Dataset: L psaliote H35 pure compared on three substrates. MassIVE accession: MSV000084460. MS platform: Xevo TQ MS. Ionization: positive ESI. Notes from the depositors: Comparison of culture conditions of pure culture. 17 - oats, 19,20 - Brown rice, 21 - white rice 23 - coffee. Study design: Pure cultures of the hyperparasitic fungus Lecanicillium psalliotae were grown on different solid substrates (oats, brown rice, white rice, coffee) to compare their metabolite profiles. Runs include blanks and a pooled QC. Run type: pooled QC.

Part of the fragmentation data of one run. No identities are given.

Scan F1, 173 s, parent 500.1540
109.029 2
117.033 7
135.044 25
136.050 2
140.071 3
145.028 21
146.033 3
163.040 100
164.043 12
193.053 3
210.072 2
274.107 3
292.122 3
319.080 35
320.086 9
321.084 2
354.118 6
368.131 7
368.150 3
483.178 5
484.225 3
486.102 7

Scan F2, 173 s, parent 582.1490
150.056 47
166.053 19
193.050 21
297.125 35
322.073 19
409.054 70
410.060 26
428.096 56
453.175 21
462.114 21
465.084 24
465.173 19
483.093 100
484.098 20
486.107 25
490.110 19
508.128 55
564.133 19
564.229 31
566.165 21
567.168 30
567.240 19

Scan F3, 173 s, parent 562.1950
86.100 36
109.028 38
140.072 42
166.048 47
222.100 85
248.089 77
377.059 38
429.137 40
432.067 36
434.137 52
471.097 41
483.209 47
518.159 43
520.174 41
531.234 55
544.126 76
544.197 73
545.219 87
546.130 40
546.185 39
547.213 48
562.193 100

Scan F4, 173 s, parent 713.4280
84.081 2
102.094 2
115.037 2
123.116 3
159.064 10
166.161 2
202.105 2
216.123 50
217.126 6
218.133 2
242.142 2
285.177 2
298.203 18
299.204 3
324.221 2
416.229 1
499.301 19
500.285 2
500.302 5
538.335 3
581.372 3
713.421 100

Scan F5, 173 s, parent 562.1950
135.042 30
136.073 25
166.051 26
185.165 31
206.067 24
222.097 47
242.106 28
274.108 26
314.101 24
451.189 25
523.130 33
526.196 23
531.220 34
543.168 27
543.202 31
544.127 23
544.182 28
545.134 37
545.158 28
546.165 24
547.198 30
562.200 100

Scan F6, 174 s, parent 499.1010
117.035 10
135.044 21
136.044 3
145.028 20
154.087 6
161.010 4
163.039 100
164.042 13
165.046 3
319.080 42
320.081 10
368.135 50
369.138 11
480.135 3
481.126 3
481.160 3
482.083 4
482.163 5
482.201 3
483.177 5
483.218 6
484.169 5

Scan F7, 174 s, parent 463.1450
81.032 5
124.039 9
150.054 5
155.056 5
170.081 100
171.066 5
171.085 9
250.107 27
278.101 7
320.113 16
322.132 5
340.139 11
351.112 5
405.199 28
406.199 9
433.167 5
433.197 41
434.202 8
446.152 8
447.180 6
448.136 8
448.168 6

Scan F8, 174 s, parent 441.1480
135.043 27
248.085 18
248.100 15
274.107 17
276.118 13
286.107 14
292.118 18
294.126 15
299.089 19
309.099 16
311.092 13
382.128 15
398.125 15
409.151 100
410.157 15
411.153 36
422.177 24
423.163 36
424.178 33
425.160 17
426.113 20
426.148 20

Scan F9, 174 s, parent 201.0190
91.053 57
95.051 44
117.071 45
142.078 50
144.057 42
145.063 57
158.065 68
159.065 68
159.091 52
160.077 100
161.061 45
173.060 58
173.093 65
174.060 47
174.093 74
175.083 87
177.055 51
183.043 45
183.054 47
184.074 76
185.076 72
186.059 60

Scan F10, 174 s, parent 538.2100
102.092 5
184.169 5
202.178 4
262.107 2
291.047 3
309.060 7
313.120 2
337.056 24
338.059 3
362.087 6
380.105 2
398.109 13
399.113 3
420.128 4
438.140 100
439.142 19
440.140 3
482.160 3
509.208 4
520.203 5
520.239 4
521.218 4

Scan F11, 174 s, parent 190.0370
119.049 56
121.065 18
123.045 18
133.057 15
145.059 17
146.061 19
147.045 39
147.067 16
148.071 28
149.060 24
150.047 26
151.054 62
162.059 21
162.097 15
164.070 37
166.033 16
171.062 15
172.074 53
174.055 16
175.040 100
176.042 36
178.077 15

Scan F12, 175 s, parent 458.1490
140.072 33
150.050 35
166.047 34
188.072 27
248.091 40
283.101 32
286.103 31
293.146 28
328.081 55
329.084 42
344.121 29
378.061 29
398.161 27
415.114 31
427.147 47
439.146 36
440.141 39
440.174 51
441.165 51
442.125 28
443.170 60
458.149 100

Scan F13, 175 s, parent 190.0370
119.055 20
121.067 13
147.067 24
147.091 12
150.048 24
150.093 17
151.054 64
152.064 16
161.113 12
162.059 18
162.094 15
164.073 21
165.053 27
171.081 14
172.040 22
172.079 14
173.065 19
174.050 15
174.060 18
175.039 100
176.071 24
178.082 18

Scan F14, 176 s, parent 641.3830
135.045 10
155.079 9
193.047 12
219.101 6
243.133 15
256.130 6
284.125 30
288.121 17
331.077 8
332.089 8
352.119 7
397.209 7
414.153 7
415.218 100
416.217 12
432.128 8
470.093 28
562.053 7
610.152 7
623.203 7
624.176 8
626.208 7

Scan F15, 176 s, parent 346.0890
190.084 16
192.101 5
233.042 7
263.996 100
264.998 17
265.996 9
282.005 18
283.009 6
286.107 6
288.122 5
305.021 54
306.027 12
307.025 8
307.129 10
328.115 11
329.109 6
329.144 7
330.107 5
330.133 6
330.167 9
332.091 5
346.085 15

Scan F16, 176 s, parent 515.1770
135.042 35
154.086 14
232.098 13
308.095 12
364.140 29
380.153 13
385.101 12
432.053 22
453.078 12
458.035 19
481.078 20
496.181 51
497.185 23
498.176 20
498.196 16
499.089 71
499.153 25
499.205 12
500.098 15
500.176 16
500.202 14
515.173 100

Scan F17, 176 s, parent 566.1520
133.065 22
135.046 23
154.085 46
180.068 58
222.077 30
336.117 17
351.085 100
352.088 38
354.128 20
369.098 58
377.064 53
379.077 23
379.174 21
395.074 23
453.081 64
486.155 28
504.167 17
548.155 34
549.163 42
550.133 19
550.172 24
566.159 44

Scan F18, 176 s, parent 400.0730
231.073 35
257.082 29
328.084 47
329.113 32
340.026 46
341.147 76
342.151 33
359.072 68
371.139 29
381.152 43
382.126 88
382.157 58
383.120 41
383.161 32
384.057 81
384.108 51
384.139 100
384.168 31
385.089 51
385.132 76
385.155 32
386.091 35

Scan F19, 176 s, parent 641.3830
135.042 14
154.084 9
248.098 11
274.076 9
274.111 12
284.125 22
331.087 16
332.077 18
352.120 13
396.141 15
403.193 11
415.220 100
416.186 9
416.225 13
470.093 11
592.153 12
601.276 12
623.165 10
623.207 12
624.217 16
625.161 11
626.181 14

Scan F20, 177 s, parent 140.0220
66.044 12
67.050 11
70.068 8
87.027 6
93.039 13
95.052 6
96.045 12
97.968 13
99.009 11
112.042 9
113.038 28
115.053 100
118.971 8
122.031 9
122.972 6
124.040 11
125.023 19
125.048 7
128.059 29
137.054 6
138.058 11
140.019 9

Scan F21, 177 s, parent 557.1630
294.075 5
296.092 7
310.108 4
312.086 4
326.102 7
354.097 18
378.057 4
382.092 21
383.100 6
384.104 4
400.091 3
440.099 7
443.163 4
457.120 10
477.131 6
493.158 6
521.150 8
539.165 100
539.225 4
540.171 34
541.172 8
542.176 4

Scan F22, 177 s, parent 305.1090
138.016 3
154.084 3
164.070 4
192.066 9
193.053 3
200.167 3
223.963 4
224.170 3
233.065 4
242.175 12
244.127 3
246.114 4
246.169 3
248.058 5
260.188 7
272.117 12
286.107 4
287.139 100
288.139 29
288.179 15
289.106 3
290.138 7

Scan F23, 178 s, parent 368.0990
161.064 13
282.082 13
323.090 16
325.115 13
326.124 13
327.112 13
340.141 100
341.148 13
350.121 19
350.150 24
351.089 50
351.169 13
352.100 34
352.156 13
353.128 14
354.100 14

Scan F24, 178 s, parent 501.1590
368.136 100
368.297 1
369.138 23
370.142 3

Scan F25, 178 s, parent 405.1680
136.076 12
141.129 38
233.129 12
234.095 12
238.056 19
276.181 66
293.116 14
294.116 100
342.062 14
363.100 13
374.084 12
376.137 43
386.142 13
387.138 20
388.131 12
388.160 23
389.145 15
389.173 12
390.133 14
390.158 28
390.184 18
405.173 96

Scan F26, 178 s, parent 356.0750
255.172 41
284.093 27
299.094 23
311.148 22
312.118 23
313.116 25
316.122 22
328.120 39
337.085 24
337.122 26
337.157 32
338.065 31
338.102 47
338.151 27
339.043 28
339.097 44
339.142 46
340.028 41
340.118 100
340.158 23
341.101 60
341.150 32

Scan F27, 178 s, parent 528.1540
135.043 1
354.120 100
355.123 21
356.124 2
397.204 2
465.132 1
468.185 1
509.215 1
510.187 1
510.222 1
512.196 1

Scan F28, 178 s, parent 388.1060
164.069 7
260.089 7
299.091 9
315.132 7
328.117 9
344.223 32
345.222 15
346.036 14
346.134 8
347.043 11
347.111 11
350.059 8
369.107 13
370.132 100
371.110 7
371.135 24
371.162 13
372.116 22
372.151 14
372.220 7
373.142 13
373.168 8

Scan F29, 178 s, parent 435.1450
162.053 1
238.107 4
264.087 100
265.089 15
266.091 3
288.121 1
304.082 2
322.088 1
323.093 2
355.164 4
373.175 2
393.139 2
399.159 3
400.154 1
405.199 5
406.143 3
417.128 2
417.166 6
418.140 2
418.167 4
419.161 2
420.153 2

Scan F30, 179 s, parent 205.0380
117.073 9
145.065 38
146.063 9
161.044 12
161.055 16
162.055 9
162.088 9
163.075 100
164.070 16
177.055 11
178.081 9
187.076 9
188.031 10
188.071 18
189.062 11
189.076 12
190.061 19
190.085 9
193.021 25

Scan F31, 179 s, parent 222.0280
133.053 11
137.069 5
141.070 6
152.094 22
161.047 52
162.051 11
181.134 100
182.081 5
182.133 5
189.041 24
193.078 18
193.108 5
194.096 8
196.076 7
197.059 6
203.069 6
204.066 31
205.053 5
206.043 5
207.053 47
207.112 17
208.040 9

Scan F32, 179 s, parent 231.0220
91.050 43
138.053 79
176.064 45
176.077 43
185.072 47
187.076 59
187.123 42
188.070 80
189.090 100
190.081 49
192.118 50
193.016 48
202.087 77
203.073 46
212.072 61
214.080 100
214.097 55
215.034 46
215.059 64
216.064 63
216.098 66
217.083 67

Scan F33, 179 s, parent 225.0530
137.071 10
151.085 4
152.094 15
179.113 5
181.134 100
182.134 9
182.148 6
183.055 6
183.090 4
185.071 20
186.052 4
186.073 7
193.075 10
198.097 4
199.072 4
206.112 4
207.113 12
208.042 5
209.073 21
210.054 4
210.073 4
225.053 10

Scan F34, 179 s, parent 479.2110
270.074 50
283.101 21
306.136 32
309.071 18
334.121 18
352.089 17
417.118 19
434.158 21
447.168 21
447.216 100
448.215 26
460.157 24
460.196 21
461.124 86
461.168 19
461.201 21
462.144 43
462.171 22
462.201 30
463.144 38
464.140 20
464.166 42

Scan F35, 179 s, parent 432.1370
218.140 3
238.112 4
260.128 3
264.087 100
265.090 4
340.113 5
346.034 6
355.163 7
369.106 9
371.162 4
372.142 5
389.108 3
390.149 5
392.082 6
399.133 4
399.162 6
400.127 3
400.145 8
413.176 4
414.158 5
414.190 4
417.166 18

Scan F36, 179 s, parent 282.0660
224.162 52
237.110 28
240.102 42
241.016 27
241.074 42
242.173 100
254.119 33
254.171 88
256.097 29
256.136 27
264.083 30
264.116 36
264.155 27
265.044 30
265.096 57
265.128 27
266.083 30
266.114 49
266.176 39
267.066 27
267.111 28
268.116 26

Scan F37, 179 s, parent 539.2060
110.067 14
135.045 19
248.092 16
249.131 14
266.074 16
305.154 14
314.097 14
354.090 16
377.091 19
380.086 29
403.153 21
408.082 86
452.090 13
478.137 14
496.159 17
501.103 21
522.161 20
523.164 22
524.165 17
524.191 16
525.164 18
539.207 100

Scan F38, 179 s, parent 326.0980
81.071 4
130.049 5
147.119 13
164.144 9
182.154 10
193.122 4
206.154 9
210.148 5
224.164 37
226.177 7
228.164 4
242.176 31
252.160 9
266.174 91
268.100 4
268.191 4
270.170 54
284.183 13
288.180 100
293.153 4
309.080 5
312.180 27

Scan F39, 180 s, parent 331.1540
147.116 16
164.142 14
182.153 14
200.164 8
206.154 13
210.150 8
224.164 60
225.168 10
228.159 10
242.174 28
252.160 14
266.175 90
267.178 18
270.171 55
271.173 14
284.184 16
288.181 100
289.185 26
312.181 24
313.182 8
315.198 8
331.158 10

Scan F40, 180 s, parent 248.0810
95.050 24
96.057 14
97.064 23
166.053 11
192.141 7
195.025 7
201.077 7
202.083 9
206.079 9
206.136 100
207.142 11
216.102 41
219.124 7
220.136 14
221.132 10
222.075 7
230.084 10
231.068 9
232.064 11
232.098 40
233.099 8
234.073 7

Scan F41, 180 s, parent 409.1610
188.070 15
238.051 40
239.055 12
250.116 9
265.067 16
294.087 13
294.102 9
295.128 10
296.062 9
296.108 9
350.151 11
366.194 17
378.152 100
379.154 19
391.126 23
391.168 13
391.191 12
392.113 12
392.151 19
392.177 14
393.145 10
394.130 14

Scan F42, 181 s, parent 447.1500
109.066 45
124.040 49
135.047 38
162.055 42
273.124 52
275.102 61
288.123 76
306.130 71
334.080 43
334.096 100
347.119 46
387.174 64
387.196 38
419.213 70
428.166 47
429.162 45
430.149 52
430.180 39
431.193 41
432.105 34
432.138 49
447.146 93

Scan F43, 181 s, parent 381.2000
87.043 3
108.081 4
110.098 3
136.076 35
137.080 4
149.047 2
152.110 3
168.103 17
178.087 99
179.090 12
195.113 10
209.129 3
227.141 2
264.122 8
266.099 4
277.190 5
295.202 100
296.204 20
348.167 2
355.047 3
364.117 2
366.122 3

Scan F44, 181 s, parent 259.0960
107.049 14
138.056 10
154.086 100
180.066 57
201.084 16
202.087 14
203.076 16
216.101 28
218.080 21
218.122 13
220.094 22
230.086 13
232.105 13
232.134 19
233.087 11
234.114 16
240.104 15
241.070 13
242.087 28
244.074 17
244.099 34
245.106 27

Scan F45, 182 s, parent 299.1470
154.087 22
221.107 100
238.143 21
239.118 55
240.121 14
242.083 21
253.096 15
255.113 21
256.095 38
257.087 24
270.114 20
271.097 17
281.080 37
281.129 93
282.081 34
282.109 32
282.130 21
283.080 17
283.105 27
283.141 16
284.087 27
284.147 26

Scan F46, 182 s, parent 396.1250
170.062 47
207.122 46
208.107 47
243.145 62
323.094 45
338.137 58
339.089 42
352.156 51
355.157 43
369.095 76
377.130 42
377.154 51
377.173 42
378.099 40
378.134 53
378.152 52
379.080 48
379.133 76
380.117 100
380.154 97
381.060 42
381.146 63

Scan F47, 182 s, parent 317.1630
187.080 33
204.101 52
220.131 31
237.041 30
252.159 60
257.080 34
260.082 30
270.107 52
274.146 29
275.053 38
275.083 28
289.055 28
298.107 94
298.153 42
299.077 31
299.104 100
300.053 33
300.123 69
301.117 28
302.095 43
303.037 30

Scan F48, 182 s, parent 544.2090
135.044 17
201.102 41
203.082 15
243.114 32
247.109 41
259.113 19
271.108 100
285.127 18
289.119 85
290.117 13
292.117 17
395.126 13
411.213 29
412.218 15
484.206 14
494.191 62
495.194 23
508.213 21
512.201 94
513.205 32
526.218 48
527.224 16

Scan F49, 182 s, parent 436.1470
135.045 8
264.087 100
265.089 25
288.121 9
293.061 24
302.105 7
346.106 9
360.089 8
378.099 11
406.146 56
407.154 15
417.167 21
418.124 10
418.166 20
419.124 7
420.107 7
420.142 39
420.175 8
420.196 6
421.136 7
421.178 11
436.146 52

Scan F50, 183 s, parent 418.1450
210.115 27
307.165 61
355.160 15
358.108 23
358.232 63
358.249 38
359.241 39
360.095 21
375.135 28
376.123 17
376.246 84
378.097 22
380.083 29
389.208 28
390.178 41
400.160 39
401.123 15
402.094 27
402.122 18
402.179 26
403.195 17
418.150 100

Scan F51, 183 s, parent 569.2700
86.060 5
95.049 7
113.062 70
114.057 15
131.082 5
192.113 4
207.123 7
208.109 9
210.124 6
225.127 12
226.120 21
243.145 11
285.145 19
286.148 3
382.198 4
397.209 100
398.211 22
399.212 3
415.219 18
416.222 4
509.258 6
551.271 8

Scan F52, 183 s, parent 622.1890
263.048 4
294.057 4
295.059 3
318.052 3
344.065 2
355.081 2
373.093 4
378.082 3
385.095 2
395.076 8
415.113 3
416.083 3
433.115 6
450.121 3
453.132 2
461.102 2
518.152 2
561.267 3
562.170 3
563.173 5
605.187 3
622.193 100

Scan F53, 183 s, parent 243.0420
164.079 17
172.087 58
192.113 64
198.065 28
201.068 17
202.086 18
214.090 15
216.102 38
218.090 14
218.118 15
226.000 100
226.048 28
226.077 16
227.002 24
227.073 16
227.978 36
228.069 32
228.098 30
228.110 15
229.084 15
229.109 24
231.087 30

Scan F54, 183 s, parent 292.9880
149.110 2
177.103 2
186.090 3
210.055 1
237.003 100
237.046 3
238.007 10
239.009 2
248.137 2
249.095 2
250.085 1
255.014 3
258.042 2
264.070 1
265.034 9
274.107 2
274.125 1
276.102 2
276.160 3
277.076 1
278.081 3
278.105 5

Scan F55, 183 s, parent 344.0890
211.149 20
280.112 26
284.106 18
299.133 23
305.111 23
309.185 29
316.128 42
318.129 19
325.101 23
325.120 34
325.148 21
326.101 47
326.121 19
326.142 39
326.157 38
326.176 34
327.137 27
327.196 100
328.080 28
328.116 52
328.156 24
329.071 18

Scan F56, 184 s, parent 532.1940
102.091 60
135.045 68
180.067 45
288.124 61
317.133 78
343.104 60
402.070 63
472.180 55
473.194 39
488.141 39
500.184 45
501.171 39
502.158 40
513.196 51
514.167 65
514.201 100
515.152 73
515.196 89
515.238 60
516.163 80
516.217 50
517.179 41

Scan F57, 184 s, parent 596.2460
134.061 17
140.069 15
269.129 21
297.124 100
311.138 51
312.141 20
315.135 36
329.151 30
399.190 17
425.171 45
439.068 14
440.182 20
441.085 14
465.169 41
483.178 24
497.192 17
534.260 15
555.282 16
578.251 58
579.249 52
581.174 24
581.225 15

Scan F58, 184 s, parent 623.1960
251.048 7
262.101 6
264.052 7
279.051 10
293.059 10
294.055 8
306.050 6
343.083 8
346.082 13
373.094 8
391.097 6
395.075 16
415.106 7
433.114 15
450.119 7
453.132 10
471.139 7
518.149 7
561.272 9
563.182 6
605.190 15
623.197 100

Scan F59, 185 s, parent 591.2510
135.044 15
154.089 22
288.121 16
364.123 20
374.154 11
393.100 11
408.105 33
419.184 28
420.173 11
423.069 14
481.085 21
529.162 25
533.216 17
545.156 27
558.207 15
560.196 11
560.228 11
573.155 100
573.242 13
574.154 29
574.234 19
576.150 11

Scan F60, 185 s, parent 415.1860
113.060 38
167.070 23
181.047 15
229.154 17
278.137 12
285.129 14
285.151 15
314.102 12
343.114 13
344.168 13
354.143 19
376.190 22
390.167 12
396.133 18
397.148 27
398.092 12
398.155 19
398.182 14
400.112 12
400.153 23
400.260 12
415.189 100

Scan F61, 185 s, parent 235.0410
95.049 29
164.072 21
175.126 43
176.071 23
182.101 19
189.053 37
190.085 27
192.071 23
192.099 19
194.090 20
195.088 80
206.084 39
207.092 100
216.062 23
216.103 19
217.052 45
218.039 22
218.079 24
219.026 26
219.090 19
220.065 25
221.059 19

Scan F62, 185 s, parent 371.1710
128.071 24
188.074 17
208.135 24
250.071 57
312.129 20
324.053 19
329.171 17
331.193 22
332.184 20
341.072 18
347.161 20
352.121 30
352.154 20
353.115 46
354.099 48
354.121 48
354.140 28
355.128 42
356.113 41
356.143 19
357.109 21
371.172 100

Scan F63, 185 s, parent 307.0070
135.045 12
180.064 10
181.011 24
193.047 19
242.172 19
246.109 11
251.055 55
260.181 12
264.096 15
266.119 10
278.037 10
278.105 10
279.047 11
288.082 11
288.123 37
288.181 32
289.036 14
289.116 12
290.100 30
290.144 20
291.108 11
292.117 100
